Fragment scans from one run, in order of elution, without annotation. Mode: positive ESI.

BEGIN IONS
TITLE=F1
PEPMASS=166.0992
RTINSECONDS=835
80.9455 4
82.9448 9
83.0611 12
97.0752 5
107.0633 6
121.9732 6
124.0863 45
125.0813 15
125.1040 4
148.0926 13
149.0746 8
150.0612 7
150.1113 5
162.8754 8
166.0985 100
END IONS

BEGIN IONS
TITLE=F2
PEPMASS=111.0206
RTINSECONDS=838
88.0039 46
89.0053 15
93.0471 11
97.0094 100
97.0312 27
98.0044 14
106.0148 83
109.0198 27
111.0224 27
END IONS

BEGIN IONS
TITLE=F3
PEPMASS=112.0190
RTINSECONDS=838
88.0025 19
89.0015 11
94.0651 9
97.0117 100
98.0079 32
106.0154 70
106.9823 6
107.0118 43
107.8872 8
109.0170 11
110.0158 10
110.0729 8
END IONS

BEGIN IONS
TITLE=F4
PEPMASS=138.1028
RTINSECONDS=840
98.0697 6
116.9683 10
119.9548 8
120.0641 7
126.9643 7
138.1012 100
END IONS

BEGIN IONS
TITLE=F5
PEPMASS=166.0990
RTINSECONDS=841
80.9479 23
82.0666 6
83.0588 5
85.0411 6
121.0761 7
124.0862 46
125.0781 10
148.0846 24
149.0836 19
166.0989 100
END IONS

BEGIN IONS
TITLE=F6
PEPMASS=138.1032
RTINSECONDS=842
80.9500 13
97.0754 7
98.0703 7
112.0579 9
116.9736 5
118.0663 6
118.9670 11
138.1011 100
END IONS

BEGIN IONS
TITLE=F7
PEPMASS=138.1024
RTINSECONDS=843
80.9452 7
138.1041 100
END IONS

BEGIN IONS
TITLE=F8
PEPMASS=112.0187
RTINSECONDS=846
88.0053 63
89.0036 45
92.0068 14
96.0483 10
97.0097 85
98.0065 20
101.0125 13
101.9462 5
105.8898 10
106.0178 100
107.0127 75
108.0138 12
109.0047 15
109.0196 20
110.0159 9
110.0733 6
END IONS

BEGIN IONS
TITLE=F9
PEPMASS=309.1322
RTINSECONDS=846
80.9523 17
82.9444 5
113.1287 11
140.9024 8
140.9771 7
163.0602 8
163.1062 6
203.1024 8
207.0974 6
212.2345 7
221.0974 5
233.1038 8
240.8196 10
240.8554 4
240.9073 4
262.8643 7
268.3002 6
287.8713 5
288.8472 8
291.2953 7
307.1825 6
309.1297 100
END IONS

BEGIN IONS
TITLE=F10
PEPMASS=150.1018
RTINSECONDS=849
80.9498 30
82.9464 10
109.0792 8
111.0180 11
118.9742 7
124.0661 7
124.0886 6
133.9313 11
134.0743 7
150.1055 100
END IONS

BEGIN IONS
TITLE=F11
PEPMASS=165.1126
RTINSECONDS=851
83.0596 17
85.0365 7
96.0781 4
109.0731 5
119.9751 10
123.0935 5
124.0867 13
125.0754 9
126.0893 6
149.1004 8
165.1115 100
END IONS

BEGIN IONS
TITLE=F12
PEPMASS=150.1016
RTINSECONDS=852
80.9467 19
82.0664 9
82.9471 10
110.0851 10
123.0896 14
124.0862 10
132.0525 7
150.1019 100
END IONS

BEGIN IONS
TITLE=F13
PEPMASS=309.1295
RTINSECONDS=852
82.9451 20
107.9601 4
140.8968 5
156.9889 3
173.0135 4
181.1955 6
184.8938 7
187.0374 4
192.0335 5
192.9464 4
203.8947 4
208.1012 4
228.1245 5
238.9033 4
240.8906 4
243.9390 10
258.9158 4
268.2967 9
269.0779 6
270.0250 5
294.1533 3
309.1304 100
END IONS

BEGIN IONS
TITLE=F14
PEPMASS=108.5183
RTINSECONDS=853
99.5003 100
108.5185 94
END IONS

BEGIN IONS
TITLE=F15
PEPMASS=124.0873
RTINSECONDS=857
83.0605 1
124.0872 100
END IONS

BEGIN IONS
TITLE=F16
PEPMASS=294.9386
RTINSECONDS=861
90.9779 100
107.0894 10
109.0996 13
138.9037 9
158.9729 22
159.9512 11
159.9891 8
202.1080 8
208.8915 7
221.2227 5
225.0370 14
226.9514 74
231.9385 8
235.1063 9
237.1231 7
253.1325 7
254.2923 32
254.9639 11
255.2842 11
270.9846 7
279.1601 11
293.1897 8
END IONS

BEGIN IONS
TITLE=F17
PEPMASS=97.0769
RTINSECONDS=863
96.0617 12
97.0760 100
END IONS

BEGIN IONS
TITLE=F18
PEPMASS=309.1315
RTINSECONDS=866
80.9502 17
90.9759 10
106.9518 9
107.9622 5
141.0818 6
170.1900 5
171.0371 9
175.9517 4
223.1036 9
243.9393 6
243.9612 8
254.0000 5
307.1851 17
309.1294 100
END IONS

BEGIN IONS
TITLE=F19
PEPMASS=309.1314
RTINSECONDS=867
80.9512 5
82.9434 4
90.9625 5
107.9653 10
140.9759 8
151.9813 3
158.9681 6
172.0083 6
172.9817 8
226.0998 4
237.1107 7
242.8434 6
263.0733 5
266.2570 7
292.1067 4
292.1782 7
307.1162 3
307.1295 6
309.1304 100
END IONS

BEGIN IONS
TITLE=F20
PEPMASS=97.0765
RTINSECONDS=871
96.0465 11
96.9804 11
97.0105 13
97.0383 13
97.0765 100
END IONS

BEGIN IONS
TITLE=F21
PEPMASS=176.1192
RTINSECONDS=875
107.9662 15
110.0635 10
123.0938 9
133.0729 11
133.9255 8
135.0789 9
135.0964 6
136.0921 14
145.0684 9
158.0690 14
160.0963 24
176.1206 100
END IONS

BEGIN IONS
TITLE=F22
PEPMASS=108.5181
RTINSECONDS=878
97.0105 100
98.0153 83
106.0167 48
END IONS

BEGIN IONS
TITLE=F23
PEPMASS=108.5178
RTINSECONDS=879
85.0115 8
88.0017 16
96.0095 20
98.0138 100
98.9527 5
99.9508 4
105.0165 10
105.9803 7
106.0155 12
107.0163 14
END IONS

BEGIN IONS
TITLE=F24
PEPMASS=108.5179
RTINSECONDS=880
77.9961 5
85.9467 4
86.0071 8
87.0047 77
87.0888 3
88.0074 5
88.9897 5
89.0038 6
95.0114 4
95.0311 8
96.0101 66
97.0102 17
98.0140 100
98.0817 5
99.9478 3
104.0374 6
105.0140 11
106.0138 7
107.0173 10
END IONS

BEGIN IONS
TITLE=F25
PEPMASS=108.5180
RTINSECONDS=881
77.0026 4
84.9498 3
86.0080 7
86.9785 4
87.0049 100
88.0077 3
90.9484 3
95.0094 12
96.0100 74
97.0102 6
98.0138 66
99.0147 5
99.9500 8
100.0129 4
100.9853 4
104.0156 4
105.0194 4
106.0043 4
106.0315 3
107.0177 6
END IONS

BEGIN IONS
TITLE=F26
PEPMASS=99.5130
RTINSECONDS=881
74.9386 2
79.0007 4
79.0192 2
84.0008 3
87.0043 13
88.0056 29
88.0264 5
89.0027 2
90.9459 3
96.0091 16
97.0099 100
97.1129 2
97.9932 3
98.0061 7
END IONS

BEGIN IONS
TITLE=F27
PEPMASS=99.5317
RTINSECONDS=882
79.0009 5
79.0200 11
79.9994 3
87.0054 78
87.0611 3
88.0053 37
88.0233 29
89.0013 6
90.9477 8
94.0067 5
96.0099 73
96.9863 2
97.0097 100
97.0275 13
98.0075 16
END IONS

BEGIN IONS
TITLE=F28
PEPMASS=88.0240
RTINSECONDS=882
77.9983 100
86.0055 55
END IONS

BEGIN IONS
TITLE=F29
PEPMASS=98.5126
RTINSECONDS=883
78.0011 4
86.0063 3
86.9018 3
87.0044 100
88.0100 5
88.0226 3
90.9493 7
95.0151 6
96.0097 90
97.0059 11
END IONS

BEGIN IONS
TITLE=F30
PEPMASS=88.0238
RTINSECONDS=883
74.9374 8
86.0068 100
END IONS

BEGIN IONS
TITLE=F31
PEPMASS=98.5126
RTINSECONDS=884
78.0007 3
86.0079 3
87.0048 100
87.1020 2
88.0235 4
90.9486 6
95.0133 3
96.0097 78
97.0111 5
END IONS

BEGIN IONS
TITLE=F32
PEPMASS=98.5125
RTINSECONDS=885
78.0001 6
86.0057 11
87.0052 94
87.0329 3
87.0667 3
88.0231 5
90.9488 12
95.0125 5
96.0098 100
96.0607 3
END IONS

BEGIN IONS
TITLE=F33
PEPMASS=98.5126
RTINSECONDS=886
78.0001 5
82.9967 2
86.0052 5
87.0047 100
90.9477 6
95.0117 6
96.0100 69
97.0096 2
END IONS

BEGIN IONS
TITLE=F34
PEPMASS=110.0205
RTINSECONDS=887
77.9999 5
86.0069 4
87.0050 100
95.0121 4
96.0096 66
97.0087 4
98.0135 5
99.0135 23
99.9482 2
105.0147 7
106.0148 3
108.0174 3
110.0210 12
END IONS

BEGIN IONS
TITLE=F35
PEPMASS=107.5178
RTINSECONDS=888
86.0074 100
92.8782 13
95.0122 36
97.0103 8
97.9887 6
98.0168 25
98.9410 8
104.0372 8
END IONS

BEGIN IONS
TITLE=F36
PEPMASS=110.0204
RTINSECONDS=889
77.9995 5
86.0075 8
87.0045 100
90.9486 2
95.0119 5
96.0097 94
97.0101 8
98.0121 3
99.0137 18
99.9473 2
105.0144 6
106.0153 6
110.0208 9
END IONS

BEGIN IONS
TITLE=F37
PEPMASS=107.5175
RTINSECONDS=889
79.0196 26
86.0077 97
87.0046 22
88.0217 14
95.0122 100
95.9879 33
96.0087 17
97.0051 29
97.9929 17
104.0198 14
105.0171 21
END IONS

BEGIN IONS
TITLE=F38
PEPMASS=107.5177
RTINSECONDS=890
86.0072 96
86.1092 11
90.9494 30
94.9518 27
94.9855 27
95.0097 100
96.0115 26
97.0112 29
97.9523 20
104.0402 27
END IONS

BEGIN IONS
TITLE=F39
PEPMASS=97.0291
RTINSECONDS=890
87.0044 100
89.9399 7
95.0157 13
END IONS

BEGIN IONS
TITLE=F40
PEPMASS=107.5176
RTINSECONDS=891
79.8848 13
86.0098 20
87.0036 32
95.0122 100
95.0325 19
96.0076 31
99.0153 27
104.0180 13
END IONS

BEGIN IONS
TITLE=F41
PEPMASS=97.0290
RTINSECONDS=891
77.9989 23
85.0065 10
86.0090 13
87.0057 100
89.9448 10
90.9486 6
92.9209 7
95.0119 11
END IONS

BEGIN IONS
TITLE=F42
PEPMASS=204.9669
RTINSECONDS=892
114.9685 21
116.9497 16
124.9687 13
128.9529 19
132.0112 21
141.9621 12
146.9628 18
148.1180 13
153.9542 13
164.0162 16
169.0205 28
170.0245 17
172.0265 30
176.9737 12
178.0572 13
181.0013 13
181.9495 39
182.9680 16
186.9211 12
192.0385 100
194.9401 13
204.9684 13
END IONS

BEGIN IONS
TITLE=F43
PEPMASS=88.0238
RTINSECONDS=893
77.9978 19
86.0065 100
END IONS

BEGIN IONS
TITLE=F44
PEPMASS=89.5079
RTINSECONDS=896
86.0073 3
87.0048 100
END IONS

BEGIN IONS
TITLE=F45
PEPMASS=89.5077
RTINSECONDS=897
77.9997 7
86.0083 4
87.0046 100
END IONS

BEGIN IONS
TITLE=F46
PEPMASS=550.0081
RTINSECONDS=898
113.9602 10
115.9597 8
116.9590 8
133.9699 12
396.6658 8
439.2066 10
439.3534 12
457.7361 8
465.7647 9
468.2061 7
495.7429 8
499.4466 10
518.2848 10
526.9970 31
527.4947 20
528.0022 22
529.9893 8
532.7509 8
537.5282 8
538.5027 100
539.0021 15
540.4949 22
END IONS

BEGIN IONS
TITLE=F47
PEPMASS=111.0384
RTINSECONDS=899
78.0007 6
86.0081 6
87.0053 100
88.0067 2
90.9479 12
95.0111 3
96.0105 48
97.0111 9
98.0093 2
99.0134 5
99.9483 16
100.9481 2
105.0154 8
106.0162 3
107.0155 2
108.9591 3
END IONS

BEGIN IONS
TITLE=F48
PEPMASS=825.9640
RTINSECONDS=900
247.8917 10
248.8894 7
264.8858 8
265.9019 10
266.8919 9
266.9233 8
276.8815 10
317.9102 8
337.9038 17
355.9157 8
357.9024 15
467.9407 8
475.9330 8
539.9186 14
561.9062 8
581.9382 19
693.9609 22
695.9499 11
708.2863 8
712.7176 8
821.7441 10
825.9674 100
END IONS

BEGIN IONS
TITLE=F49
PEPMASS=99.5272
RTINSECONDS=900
77.9986 5
79.0193 5
83.8758 3
86.0050 4
87.0051 100
88.0051 6
88.0259 4
90.9491 18
96.0107 86
97.0079 3
97.0323 3
97.0660 2
END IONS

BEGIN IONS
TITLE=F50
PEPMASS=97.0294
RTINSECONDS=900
81.8957 9
81.9393 3
86.0060 13
87.0046 100
88.0048 5
90.9492 13
95.0120 10
END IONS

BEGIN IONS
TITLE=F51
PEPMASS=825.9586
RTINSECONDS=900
211.9458 4
213.9788 5
244.1921 5
247.9285 6
263.9025 20
335.9016 5
337.9048 13
357.9052 4
469.9274 5
471.9715 5
561.9290 5
581.9261 20
583.9314 6
584.9269 7
595.8077 4
681.0740 5
693.9570 11
694.9420 7
789.9751 5
791.8062 4
822.0433 5
825.9680 100
END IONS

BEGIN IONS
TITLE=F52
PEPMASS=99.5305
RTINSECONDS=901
78.0023 4
79.0166 3
86.0068 19
86.0246 3
86.9380 3
87.0048 100
88.0045 4
89.0070 3
90.9490 24
95.0066 3
96.0098 64
97.0096 5
END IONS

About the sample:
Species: Citrus sinensis
MS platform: maXis 4G
Preparation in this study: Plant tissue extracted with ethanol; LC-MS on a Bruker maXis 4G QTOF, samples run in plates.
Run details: hlb disease rating: 5; genotype: rootstock: Swingle; material: Leaf; strain: Valencia
Title: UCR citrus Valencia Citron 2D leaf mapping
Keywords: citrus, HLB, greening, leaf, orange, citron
